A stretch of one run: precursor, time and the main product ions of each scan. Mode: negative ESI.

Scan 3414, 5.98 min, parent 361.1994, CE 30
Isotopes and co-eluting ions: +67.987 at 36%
strong (>30%): 317.2203

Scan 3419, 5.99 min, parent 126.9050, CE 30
strong (>30%): 126.9058

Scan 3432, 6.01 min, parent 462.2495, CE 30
strong (>30%): 430.2371

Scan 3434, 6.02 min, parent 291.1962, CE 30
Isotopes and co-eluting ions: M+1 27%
strong (>30%): 133.2644

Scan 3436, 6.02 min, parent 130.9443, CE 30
strong (>30%): 100.9332

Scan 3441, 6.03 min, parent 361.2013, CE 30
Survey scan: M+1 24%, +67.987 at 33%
strong (>30%): 275.2025

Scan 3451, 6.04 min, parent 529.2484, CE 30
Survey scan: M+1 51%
strong (>30%): 461.2575
medium (5-30%): 346.8662 373.3052 429.2280

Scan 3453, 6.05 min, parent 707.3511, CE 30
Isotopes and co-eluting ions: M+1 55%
strong (>30%): 263.1998 397.1361 415.1477
medium (5-30%): 161.0456 195.2384 235.0846

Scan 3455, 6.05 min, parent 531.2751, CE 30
strong (>30%): 249.1853 461.2548 463.2680

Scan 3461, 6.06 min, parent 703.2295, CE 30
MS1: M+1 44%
strong (>30%): 289.4038 657.2242 703.2308

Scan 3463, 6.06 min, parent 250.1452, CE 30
strong (>30%): 250.1448

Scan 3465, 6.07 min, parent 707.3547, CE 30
strong (>30%): 263.2025 397.1382

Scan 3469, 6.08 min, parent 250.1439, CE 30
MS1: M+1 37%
strong (>30%): 250.1457
medium (5-30%): 113.6856

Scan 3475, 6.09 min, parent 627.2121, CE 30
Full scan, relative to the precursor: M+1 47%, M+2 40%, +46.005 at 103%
strong (>30%): 551.1959 627.2115
medium (5-30%): 554.1816

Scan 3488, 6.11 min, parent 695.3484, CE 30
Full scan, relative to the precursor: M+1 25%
strong (>30%): 179.0555 251.2005 397.1347
medium (5-30%): 603.5259

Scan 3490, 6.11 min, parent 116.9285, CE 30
strong (>30%): 100.9255

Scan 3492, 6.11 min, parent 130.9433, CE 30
strong (>30%): 100.9341

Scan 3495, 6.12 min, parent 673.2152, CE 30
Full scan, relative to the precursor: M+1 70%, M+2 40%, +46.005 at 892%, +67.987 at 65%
strong (>30%): 551.1933 627.2122 673.2150

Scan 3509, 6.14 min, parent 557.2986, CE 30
strong (>30%): 275.2021

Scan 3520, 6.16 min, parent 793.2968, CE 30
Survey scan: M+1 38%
strong (>30%): 116.9283

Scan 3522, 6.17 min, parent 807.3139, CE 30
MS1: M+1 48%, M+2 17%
strong (>30%): 100.9334 130.9440
weak (<5%): 113.1652

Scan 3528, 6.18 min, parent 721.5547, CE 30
strong (>30%): 277.2177 397.1358 415.1459
medium (5-30%): 161.0451 179.0560 235.0825
weak (<5%): 101.0241 113.0243 119.0344 125.0239 143.0343 253.0936 287.0782 305.0880

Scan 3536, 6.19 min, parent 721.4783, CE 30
strong (>30%): 277.2175 397.1358 415.1464
medium (5-30%): 235.0821
weak (<5%): 101.0241 113.0241 119.0346 125.0241 143.0345 161.0451 179.0558 253.0934 287.0774 305.0881

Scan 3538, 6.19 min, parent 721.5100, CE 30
strong (>30%): 277.2174 397.1358 415.1464
medium (5-30%): 179.0560 235.0824
weak (<5%): 101.0239 113.0242 119.0345 125.0241 143.0348 161.0450 253.0933 287.0777 305.0883

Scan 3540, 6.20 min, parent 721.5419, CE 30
strong (>30%): 277.2173 397.1357 415.1464
medium (5-30%): 179.0559 235.0824
weak (<5%): 101.0239 113.0238 119.0345 125.0241 143.0345 161.0452 253.0932 287.0773 305.0880

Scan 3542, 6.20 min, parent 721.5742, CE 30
strong (>30%): 277.2173 397.1357 415.1463
medium (5-30%): 125.0240 161.0449 179.0558 235.0824
weak (<5%): 101.0238 113.0240 119.0348 143.0345 253.0924 287.0772 305.0877

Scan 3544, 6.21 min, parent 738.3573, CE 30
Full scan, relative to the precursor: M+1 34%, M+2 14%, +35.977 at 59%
strong (>30%): 315.6998

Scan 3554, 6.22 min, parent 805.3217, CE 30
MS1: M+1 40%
strong (>30%): 128.9499

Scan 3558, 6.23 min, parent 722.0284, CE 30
strong (>30%): 277.2177 278.2209 397.1359 398.1392 415.1462
medium (5-30%): 101.0237 119.0346 125.0239 143.0347 161.0449 179.0558 235.0822 236.0857 416.1499

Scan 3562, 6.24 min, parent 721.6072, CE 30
strong (>30%): 277.2174 397.1358 415.1464
medium (5-30%): 101.0240 125.0241 161.0452 179.0559 235.0822
weak (<5%): 113.0240 119.0344 143.0348 253.0933 287.0772 305.0876

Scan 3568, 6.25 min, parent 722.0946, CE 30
strong (>30%): 277.2176 278.2209 397.1357 398.1393 415.1463 416.1501
medium (5-30%): 101.0240 119.0345 125.0238 161.0450 179.0558 235.0824 236.0862 287.0775

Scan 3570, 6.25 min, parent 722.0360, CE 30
strong (>30%): 277.2175 278.2208 397.1358 398.1393 415.1465 416.1500
medium (5-30%): 101.0241 119.0344 125.0239 161.0453 179.0560 235.0823
weak (<5%): 236.0856 305.0882

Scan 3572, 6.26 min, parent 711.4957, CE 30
strong (>30%): 277.2173 397.1363 415.1452
medium (5-30%): 125.0260 161.0453 179.0551 235.0821 675.3599
weak (<5%): 143.0340 379.1262

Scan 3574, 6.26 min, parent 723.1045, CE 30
strong (>30%): 277.2176 278.2209 397.1359 398.1391 399.1407 416.1496 417.1519
medium (5-30%): 101.0233 125.0235 179.0560 235.0825 236.0844 279.2235 415.1470

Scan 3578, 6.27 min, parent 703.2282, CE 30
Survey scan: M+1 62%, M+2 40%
strong (>30%): 599.2158 657.2234 703.2277
medium (5-30%): 539.1980 553.1794 567.1870 570.1776 571.1850 571.3080 658.2325 659.2325

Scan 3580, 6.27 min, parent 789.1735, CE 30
strong (>30%): 112.9851
medium (5-30%): 100.9327 130.9437 345.2054 397.1362 415.1461 697.3340
weak (<5%): 235.0827 277.2199 437.1271 675.3569

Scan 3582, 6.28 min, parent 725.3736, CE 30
strong (>30%): 277.2206 278.2228 279.2232 398.1418 399.1374 400.1478 401.1465 418.1550
medium (5-30%): 416.3181

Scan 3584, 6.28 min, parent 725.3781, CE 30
strong (>30%): 277.2148 279.2269 280.2271 281.2307 399.1391 400.1439 401.1491 417.1533
medium (5-30%): 126.0261 278.2166

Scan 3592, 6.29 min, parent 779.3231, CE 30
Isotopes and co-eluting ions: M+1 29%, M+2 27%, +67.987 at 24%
strong (>30%): 102.9561 455.0509 733.2734
medium (5-30%): 364.2386

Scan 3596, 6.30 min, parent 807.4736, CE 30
strong (>30%): 100.9332 130.9438
weak (<5%): 131.0045 131.0162

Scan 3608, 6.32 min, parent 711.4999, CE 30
strong (>30%): 277.2170 397.1359 415.1454
medium (5-30%): 101.0244 235.0821 305.0872
weak (<5%): 119.0334 125.0244 161.0447 179.0563

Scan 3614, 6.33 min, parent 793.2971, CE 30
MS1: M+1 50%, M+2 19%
strong (>30%): 116.9281
weak (<5%): 116.9872 116.9999 117.0820

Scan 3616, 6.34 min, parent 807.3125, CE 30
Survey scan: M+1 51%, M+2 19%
strong (>30%): 100.9332 130.9438
weak (<5%): 101.0014 131.0062 131.0131 131.0213

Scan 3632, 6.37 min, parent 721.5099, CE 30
strong (>30%): 277.2175 397.1358 415.1462
medium (5-30%): 179.0558 235.0824
weak (<5%): 101.0239 113.0241 119.0344 125.0241 143.0345 161.0451 253.0931 287.0779 305.0876

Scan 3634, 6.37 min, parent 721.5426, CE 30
strong (>30%): 277.2174 397.1358 415.1462
medium (5-30%): 179.0560 235.0822
weak (<5%): 101.0240 113.0240 119.0347 125.0239 143.0342 161.0451 253.0930 287.0769 305.0880

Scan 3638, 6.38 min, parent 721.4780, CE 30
strong (>30%): 277.2175 397.1357 415.1462
medium (5-30%): 179.0559 235.0822
weak (<5%): 101.0240 113.0238 119.0347 125.0239 143.0347 161.0452 253.0929 287.0780 305.0885

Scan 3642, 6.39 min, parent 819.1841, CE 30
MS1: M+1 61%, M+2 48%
strong (>30%): 100.9330 130.9439
medium (5-30%): 569.1693
weak (<5%): 526.1499

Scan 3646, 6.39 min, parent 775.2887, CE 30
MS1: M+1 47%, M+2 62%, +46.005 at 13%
strong (>30%): 116.9269 167.9517 387.1620 451.0537 579.2237 729.2733 739.2670 775.2878
medium (5-30%): 649.2361

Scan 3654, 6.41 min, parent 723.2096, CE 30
strong (>30%): 277.2174 278.2215 397.1356 398.1386 399.1403 416.1502 417.1514
medium (5-30%): 125.0243 179.0559 235.0828 236.0869 279.2245 415.1466 723.2104

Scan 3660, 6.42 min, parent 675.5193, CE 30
strong (>30%): 277.2174 397.1370 415.1481
medium (5-30%): 119.0352 125.0247 143.0349 161.0445 179.0562 235.0820
weak (<5%): 101.0241 113.0243 221.0669 287.0764 305.0889

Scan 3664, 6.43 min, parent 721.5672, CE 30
strong (>30%): 277.2175 397.1357 415.1462
medium (5-30%): 179.0559 235.0821
weak (<5%): 101.0238 113.0239 119.0347 125.0242 143.0343 161.0453 253.0930 287.0778 305.0873

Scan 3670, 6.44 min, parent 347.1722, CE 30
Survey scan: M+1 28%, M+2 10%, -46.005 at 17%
strong (>30%): 217.0724 285.1365 301.1658

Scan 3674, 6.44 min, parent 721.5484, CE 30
strong (>30%): 277.2175 397.1357 415.1462
medium (5-30%): 161.0453 235.0822
weak (<5%): 101.0240 113.0241 119.0347 125.0242 143.0347 179.0561 287.0773 305.0879 397.2630

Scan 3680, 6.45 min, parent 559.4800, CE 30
strong (>30%): 277.2175
medium (5-30%): 253.0935
weak (<5%): 161.0457 277.3205 277.3321

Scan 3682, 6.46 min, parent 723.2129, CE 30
strong (>30%): 277.2178 278.2204 397.1362 398.1401 399.1414 415.1490 416.1478 417.1495 723.2089
medium (5-30%): 101.0233 179.0563 235.0820 236.0858 279.2230

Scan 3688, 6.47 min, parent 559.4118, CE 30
strong (>30%): 277.2175
medium (5-30%): 253.0928
weak (<5%): 161.0455 277.3371

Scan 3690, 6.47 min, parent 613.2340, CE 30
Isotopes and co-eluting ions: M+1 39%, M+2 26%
strong (>30%): 100.9324 116.9280 156.9596 361.1455 435.1861 577.2131
medium (5-30%): 154.9392 166.9432 184.9545 196.9551 277.2154 301.0058 387.1674 434.1715

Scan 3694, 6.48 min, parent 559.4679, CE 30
strong (>30%): 277.2174
medium (5-30%): 253.0929
weak (<5%): 161.0457 277.3405

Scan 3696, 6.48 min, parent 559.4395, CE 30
strong (>30%): 277.2175
medium (5-30%): 253.0931
weak (<5%): 161.0452 277.3403

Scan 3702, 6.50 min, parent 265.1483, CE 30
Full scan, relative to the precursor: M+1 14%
strong (>30%): 265.1497

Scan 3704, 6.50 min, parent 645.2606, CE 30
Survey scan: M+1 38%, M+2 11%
strong (>30%): 100.9333 130.9439
weak (<5%): 128.9495 527.2990

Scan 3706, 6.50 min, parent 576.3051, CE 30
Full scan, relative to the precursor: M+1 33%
strong (>30%): 477.2741

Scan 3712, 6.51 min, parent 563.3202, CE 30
strong (>30%): 277.2182 278.2206
medium (5-30%): 279.2220 395.2850

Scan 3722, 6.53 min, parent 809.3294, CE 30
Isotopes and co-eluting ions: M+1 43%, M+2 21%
strong (>30%): 100.9327 130.9437

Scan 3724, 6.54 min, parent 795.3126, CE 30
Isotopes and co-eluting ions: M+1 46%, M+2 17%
strong (>30%): 116.9281

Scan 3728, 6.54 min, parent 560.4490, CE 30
strong (>30%): 277.2174 278.2209
medium (5-30%): 253.0931 254.0963
weak (<5%): 161.0452 179.0568 277.3071 278.3210 278.3322

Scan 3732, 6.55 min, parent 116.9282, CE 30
strong (>30%): 100.9254

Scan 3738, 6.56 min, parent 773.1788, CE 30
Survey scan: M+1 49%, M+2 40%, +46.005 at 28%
strong (>30%): 100.9330 130.9437
weak (<5%): 174.3757

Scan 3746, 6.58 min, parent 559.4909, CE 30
strong (>30%): 277.2176
medium (5-30%): 253.0931
weak (<5%): 161.0453 277.3283

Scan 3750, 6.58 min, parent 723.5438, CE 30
strong (>30%): 279.2331 397.1360 415.1475
medium (5-30%): 125.0238 235.0827
weak (<5%): 101.0243 143.0337 161.0449 179.0558 279.3419 287.0773 305.0878 397.2625 677.3775

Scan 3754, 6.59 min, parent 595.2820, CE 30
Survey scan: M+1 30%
strong (>30%): 249.0602 527.2845
medium (5-30%): 277.2170

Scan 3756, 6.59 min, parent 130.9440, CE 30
strong (>30%): 100.9334

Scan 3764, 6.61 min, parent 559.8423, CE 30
strong (>30%): 277.2174 278.2208
medium (5-30%): 253.0925 254.0961
weak (<5%): 101.0250 161.0447 277.3146 277.3297 278.2961 278.3082 278.3203 278.3315 278.9024

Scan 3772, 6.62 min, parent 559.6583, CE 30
strong (>30%): 277.2176
medium (5-30%): 253.0932
weak (<5%): 161.0454 277.3200 277.3353 278.2220

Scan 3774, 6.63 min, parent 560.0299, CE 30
strong (>30%): 277.2174 278.2209
medium (5-30%): 253.0930 254.0970
weak (<5%): 161.0453 277.3259 278.3208 278.3318

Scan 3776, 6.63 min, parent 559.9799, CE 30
strong (>30%): 277.2177 278.2209
medium (5-30%): 253.0929 254.0968
weak (<5%): 161.0444 179.0570 277.3256 278.3193 278.3323

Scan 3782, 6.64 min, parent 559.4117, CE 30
strong (>30%): 277.2176
medium (5-30%): 253.0931
weak (<5%): 161.0455 277.3354

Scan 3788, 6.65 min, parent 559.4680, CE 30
strong (>30%): 277.2174
medium (5-30%): 253.0932
weak (<5%): 161.0450 277.3374

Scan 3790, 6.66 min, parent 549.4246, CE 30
strong (>30%): 277.2159

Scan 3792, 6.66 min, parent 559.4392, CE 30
strong (>30%): 277.2175
medium (5-30%): 253.0929
weak (<5%): 161.0450 277.3385

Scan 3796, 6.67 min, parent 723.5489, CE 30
strong (>30%): 279.2335 397.1357 415.1465
medium (5-30%): 235.0820 397.2571
weak (<5%): 101.0240 113.0242 119.0344 125.0241 161.0456 179.0560 253.0925 287.0772 305.0871

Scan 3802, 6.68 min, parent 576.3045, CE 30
strong (>30%): 379.2880

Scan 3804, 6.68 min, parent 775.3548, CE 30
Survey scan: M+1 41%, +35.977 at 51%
strong (>30%): 393.0587

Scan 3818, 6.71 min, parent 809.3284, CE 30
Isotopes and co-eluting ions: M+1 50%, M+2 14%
strong (>30%): 100.9331 130.9440
weak (<5%): 797.5345

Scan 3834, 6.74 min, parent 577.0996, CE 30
strong (>30%): 225.0074
medium (5-30%): 125.0242 148.9913 152.9861 164.9860 182.9968 206.9967 243.0181 277.2175 299.0443
weak (<5%): 122.9754 134.9754

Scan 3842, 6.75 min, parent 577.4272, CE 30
strong (>30%): 225.0074
medium (5-30%): 125.0241 148.9911 152.9861 164.9861 182.9969 206.9968 243.0182 277.2173 299.0443
weak (<5%): 122.9753 134.9754 577.4271

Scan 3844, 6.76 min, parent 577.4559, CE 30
strong (>30%): 225.0074
medium (5-30%): 125.0238 148.9911 152.9859 164.9859 182.9967 206.9966 243.0180 277.2175 299.0446 577.4575
weak (<5%): 122.9754 134.9754

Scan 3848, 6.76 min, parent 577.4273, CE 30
strong (>30%): 225.0075
medium (5-30%): 125.0241 148.9910 152.9859 164.9861 206.9967 243.0181 277.2175 299.0444 577.4268
weak (<5%): 122.9750 134.9754 182.9967

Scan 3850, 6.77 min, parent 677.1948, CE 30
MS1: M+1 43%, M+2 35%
strong (>30%): 116.9285 152.9859 156.9600 220.9220 222.9902 225.0075 248.9179 279.2323 577.2104 677.1912
medium (5-30%): 202.9098 262.9367 290.9291 677.2047

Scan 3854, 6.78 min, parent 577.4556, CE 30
strong (>30%): 225.0075
medium (5-30%): 125.0239 148.9911 152.9859 164.9860 182.9968 206.9969 243.0181 277.2175 299.0446 577.4569
weak (<5%): 122.9754 134.9754

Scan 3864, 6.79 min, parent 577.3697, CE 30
strong (>30%): 225.0075
medium (5-30%): 125.0240 148.9913 152.9861 164.9861 182.9968 206.9970 243.0179 277.2173 299.0444 577.3694
weak (<5%): 122.9756 134.9754

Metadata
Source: Ipomoea batatas
Acquired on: Shimadzu LCMS-9030
Preparation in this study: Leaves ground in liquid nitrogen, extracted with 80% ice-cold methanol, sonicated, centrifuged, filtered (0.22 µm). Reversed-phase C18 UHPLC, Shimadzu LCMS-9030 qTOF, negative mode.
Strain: Bellevue
Material: leaves
Method: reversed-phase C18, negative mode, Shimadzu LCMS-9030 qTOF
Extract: 80% methanol
Sample: number: 2
Project: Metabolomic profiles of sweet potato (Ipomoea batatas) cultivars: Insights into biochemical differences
